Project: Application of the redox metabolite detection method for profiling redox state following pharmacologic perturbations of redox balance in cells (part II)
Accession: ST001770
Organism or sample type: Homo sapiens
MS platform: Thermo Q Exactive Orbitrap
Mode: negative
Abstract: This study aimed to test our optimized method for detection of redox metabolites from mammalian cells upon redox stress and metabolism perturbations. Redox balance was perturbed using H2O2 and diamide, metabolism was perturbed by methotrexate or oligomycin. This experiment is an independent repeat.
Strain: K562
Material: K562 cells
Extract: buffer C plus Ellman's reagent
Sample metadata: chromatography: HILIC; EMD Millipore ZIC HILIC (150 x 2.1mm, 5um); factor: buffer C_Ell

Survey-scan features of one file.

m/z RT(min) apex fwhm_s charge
166.054 7.67 9.5e5 33 -
364.053 7.67 1.8e5 36 -
233.030 7.67 1.3e5 18 -
341.172 7.67 6.4e4 12 -
73.030 7.70 5.0e5 82 -
100.986 7.70 3.1e5 113 -
222.099 7.70 2.1e5 11 -
293.069 7.70 1.3e5 12 -
384.051 7.70 1.2e5 56 -
283.069 7.70 1.1e5 16 -
354.068 7.70 7.5e4 15 -
155.108 7.70 6.0e4 41 -
96.978 7.70 5.9e4 20 -
259.005 7.74 2.9e5 13 1
103.999 7.74 1.2e5 102 -
383.048 7.78 7.7e5 78 -
228.994 7.78 2.8e5 23 -
401.058 7.78 2.1e5 78 1
228.000 7.78 6.6e4 15 -
403.556 7.81 1.0e6 14 2
130.015 7.81 1.0e6 17 -
101.024 7.81 9.7e5 22 1
808.124 7.81 7.1e5 17 1
254.698 7.81 4.5e5 12 3
162.041 7.81 2.4e5 48 -
383.115 7.81 2.3e5 15 1
353.157 7.81 1.6e5 8 1
257.031 7.81 1.5e5 13 1
830.105 7.81 1.2e5 13 1
115.040 7.81 1.2e5 119 -
159.066 7.81 1.1e5 15 -
158.987 7.81 1.0e5 13 -
360.131 7.81 1.0e5 12 -
116.929 7.81 7.5e4 89 -
315.024 7.81 7.0e4 7 -
190.072 7.81 6.5e4 13 -
114.020 7.81 6.1e4 48 -
417.189 7.83 7.6e4 11 1
173.093 7.85 1.0e6 13 1
226.997 7.85 9.4e5 26 -
